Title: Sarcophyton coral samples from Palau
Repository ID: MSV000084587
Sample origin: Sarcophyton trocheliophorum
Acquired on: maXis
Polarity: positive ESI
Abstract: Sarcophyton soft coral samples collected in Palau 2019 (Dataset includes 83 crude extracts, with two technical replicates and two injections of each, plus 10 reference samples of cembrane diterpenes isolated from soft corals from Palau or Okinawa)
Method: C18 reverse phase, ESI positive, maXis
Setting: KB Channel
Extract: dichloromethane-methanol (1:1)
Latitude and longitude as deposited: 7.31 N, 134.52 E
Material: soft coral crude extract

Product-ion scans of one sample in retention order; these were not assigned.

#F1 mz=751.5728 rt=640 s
> 469.3091 29
> 470.3183 7
> 709.5280 6
> 749.5707 7
> 751.5729 999

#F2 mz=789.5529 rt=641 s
> 207.0836 28
> 233.0656 19
> 235.0791 20
> 279.0722 116
> 280.0767 31
> 297.0839 79
> 353.1517 24
> 617.4039 54
> 677.4221 40
> 729.5306 117
> 730.5396 48
> 786.5906 138
> 787.5933 101
> 789.5531 999

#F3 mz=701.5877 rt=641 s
> 97.0697 426
> 121.0731 269
> 147.0901 468
> 161.1090 312
> 201.1447 272
> 203.1577 390
> 215.1613 270
> 255.1953 537
> 311.2627 737
> 319.1756 999
> 409.3737 379
> 631.4710 587
> 632.4678 288
> 699.5331 363

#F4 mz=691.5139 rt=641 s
> 369.3413 50
> 374.2913 63
> 438.2963 121
> 465.2379 69
> 577.3730 140
> 578.3718 67
> 579.3867 157
> 580.3879 50
> 630.5435 114
> 631.4739 69
> 631.5400 27
> 688.5652 57
> 689.4970 587
> 691.5145 999

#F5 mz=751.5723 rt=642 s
> 347.2090 7
> 469.3091 30
> 470.3197 5
> 749.5720 10
> 751.5719 999

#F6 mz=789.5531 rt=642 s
> 207.0816 27
> 251.0752 19
> 279.0726 145
> 280.0763 26
> 297.0852 99
> 353.1493 24
> 617.4036 48
> 618.4037 19
> 677.4260 42
> 729.5293 110
> 730.5368 49
> 786.5902 134
> 787.5945 90
> 789.5519 999

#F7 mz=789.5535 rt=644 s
> 233.0637 42
> 251.0772 34
> 261.0612 36
> 279.0722 224
> 280.0750 38
> 297.0838 128
> 617.4023 50
> 677.4297 34
> 678.4322 27
> 729.5302 105
> 730.5321 43
> 786.5912 110
> 787.5916 72
> 789.5518 999

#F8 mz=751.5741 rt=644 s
> 133.0744 16
> 224.1814 20
> 347.2069 37
> 361.2631 28
> 375.2469 24
> 383.3580 17
> 384.3571 15
> 469.3149 21
> 597.4556 27
> 690.4968 16
> 691.5138 16
> 748.5667 30
> 749.5698 70
> 751.5734 999

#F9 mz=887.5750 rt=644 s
> 531.2339 122
> 549.2494 67
> 559.2311 77
> 591.2592 999
> 592.2617 404
> 593.2652 87
> 608.2636 135
> 609.2689 490
> 610.2721 218
> 869.5646 123
> 870.5657 106
> 884.6264 337
> 885.6333 247
> 887.5718 276

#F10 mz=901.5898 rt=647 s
> 531.2380 110
> 559.2337 71
> 563.2653 118
> 591.2593 999
> 592.2613 429
> 593.2656 81
> 622.2793 83
> 623.2861 282
> 624.2878 127
> 625.2697 126
> 626.2660 62
> 869.5628 206
> 870.5653 115
> 901.5878 344

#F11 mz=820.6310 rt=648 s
> 146.9554 7
> 184.0513 9
> 348.1340 10
> 496.3152 8
> 635.5356 5
> 753.5464 15
> 754.5593 9
> 755.5624 6
> 759.5353 15
> 760.5204 8
> 817.5981 11
> 817.6815 9
> 818.6180 20
> 820.6311 999

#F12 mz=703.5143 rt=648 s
> 97.0696 13
> 245.1017 15
> 286.1288 32
> 304.1422 37
> 322.1537 43
> 350.1508 18
> 434.2854 29
> 462.2821 35
> 479.2596 33
> 591.3858 151
> 592.3906 42
> 700.5553 14
> 701.5510 27
> 703.5145 999

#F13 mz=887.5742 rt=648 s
> 531.2380 117
> 532.2404 43
> 549.2477 82
> 559.2332 91
> 591.2598 999
> 592.2626 395
> 593.2657 86
> 608.2631 138
> 609.2705 470
> 610.2737 176
> 611.2777 36
> 869.5630 108
> 870.5665 70
> 887.5735 244

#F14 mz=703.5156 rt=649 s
> 190.1017 9
> 286.1311 21
> 304.1423 14
> 322.1573 26
> 350.1511 16
> 434.2868 17
> 461.2460 10
> 462.2818 11
> 479.2579 41
> 591.3867 143
> 592.3921 53
> 593.3925 13
> 700.5516 10
> 703.5141 999

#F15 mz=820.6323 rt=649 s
> 128.1183 9
> 146.9570 11
> 184.0506 9
> 302.1267 6
> 348.1338 14
> 497.3171 6
> 753.5469 7
> 759.5281 16
> 760.5336 7
> 817.5705 14
> 817.6164 18
> 817.6934 8
> 818.6146 26
> 820.6328 999

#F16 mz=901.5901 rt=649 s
> 559.2350 158
> 563.2609 167
> 591.2595 999
> 592.2669 360
> 593.2612 155
> 607.2541 438
> 608.2617 162
> 609.2391 371
> 623.2863 291
> 625.2626 555
> 626.2670 170
> 869.5632 182
> 885.5597 175
> 901.5897 231

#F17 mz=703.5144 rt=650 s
> 286.1310 10
> 322.1530 10
> 350.1505 9
> 434.2831 7
> 462.2816 9
> 479.2589 34
> 480.2599 11
> 591.3871 161
> 592.3915 54
> 593.3958 12
> 703.5140 999

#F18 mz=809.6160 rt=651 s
> 527.3521 12
> 807.6195 6
> 809.6153 999

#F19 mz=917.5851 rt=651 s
> 551.2641 999
> 552.2689 602
> 553.2731 170
> 554.2731 44
> 579.2572 61
> 607.2570 60
> 638.2774 59
> 639.2819 448
> 640.2853 196
> 641.2800 50
> 830.5741 114
> 831.5792 92
> 885.5721 44
> 917.5857 596

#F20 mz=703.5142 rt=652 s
> 286.1301 12
> 304.1439 12
> 322.1536 15
> 350.1497 11
> 367.1269 7
> 434.2823 8
> 461.2494 7
> 462.2812 10
> 479.2571 53
> 480.2630 12
> 591.3857 184
> 592.3893 67
> 593.3942 15
> 703.5136 999

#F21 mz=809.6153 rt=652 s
> 527.3507 9
> 809.6152 999

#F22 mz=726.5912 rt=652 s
> 104.0758 132
> 163.0506 150
> 181.0273 289
> 209.0591 176
> 235.0444 196
> 253.0560 999
> 254.0594 200
> 317.1610 469
> 318.1655 103
> 327.1333 265
> 685.4401 194
> 686.4410 277
> 723.5671 418
> 724.5679 111

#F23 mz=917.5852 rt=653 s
> 343.2209 84
> 551.2644 999
> 552.2673 465
> 553.2811 120
> 554.2730 89
> 577.3549 142
> 607.2562 120
> 639.2817 544
> 640.2855 242
> 641.2758 145
> 642.2538 85
> 830.5685 101
> 831.5838 78
> 917.5826 669

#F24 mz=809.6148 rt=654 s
> 527.3521 12
> 806.6140 5
> 809.6150 999

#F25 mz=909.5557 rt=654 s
> 537.2247 275
> 538.2263 93
> 555.2345 240
> 556.2357 66
> 581.2154 171
> 582.2214 56
> 587.2609 168
> 613.2426 202
> 614.2491 71
> 629.2242 45
> 631.2540 999
> 632.2563 472
> 633.2605 103
> 909.5531 941

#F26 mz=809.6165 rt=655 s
> 147.0912 6
> 203.1580 6
> 527.3570 21
> 528.3560 6
> 555.2206 7
> 583.2438 10
> 584.2665 6
> 685.4703 12
> 768.5746 5
> 806.6068 9
> 806.6721 8
> 807.5962 10
> 807.6685 8
> 809.6157 999

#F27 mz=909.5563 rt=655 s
> 537.2256 219
> 538.2247 107
> 555.2372 223
> 556.2387 89
> 581.2168 180
> 582.2170 65
> 587.2683 108
> 588.2675 46
> 613.2400 174
> 614.2491 75
> 631.2537 999
> 632.2556 425
> 633.2502 86
> 909.5563 884

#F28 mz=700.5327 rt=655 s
> 218.1367 13
> 255.1984 17
> 289.1656 18
> 352.2528 190
> 353.2577 54
> 416.2530 999
> 417.2561 290
> 418.2532 44
> 479.2523 24
> 591.3873 39
> 592.3900 27
> 697.5591 38
> 698.5782 19
> 700.5366 37

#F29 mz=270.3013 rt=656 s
> 83.0514 61
> 97.0684 28
> 102.0968 25
> 105.0414 26
> 108.0582 27
> 119.0584 28
> 159.0922 30
> 184.1859 29
> 186.2012 347
> 187.2048 45
> 226.2368 251
> 227.2357 34
> 230.1184 33
> 270.3009 999

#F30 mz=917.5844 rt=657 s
> 503.2398 74
> 552.2713 128
> 565.2426 109
> 579.2591 354
> 580.2645 187
> 607.2542 258
> 608.2563 92
> 639.2812 669
> 640.2829 283
> 799.5560 91
> 885.5583 398
> 886.5605 294
> 887.5655 84
> 917.5836 999
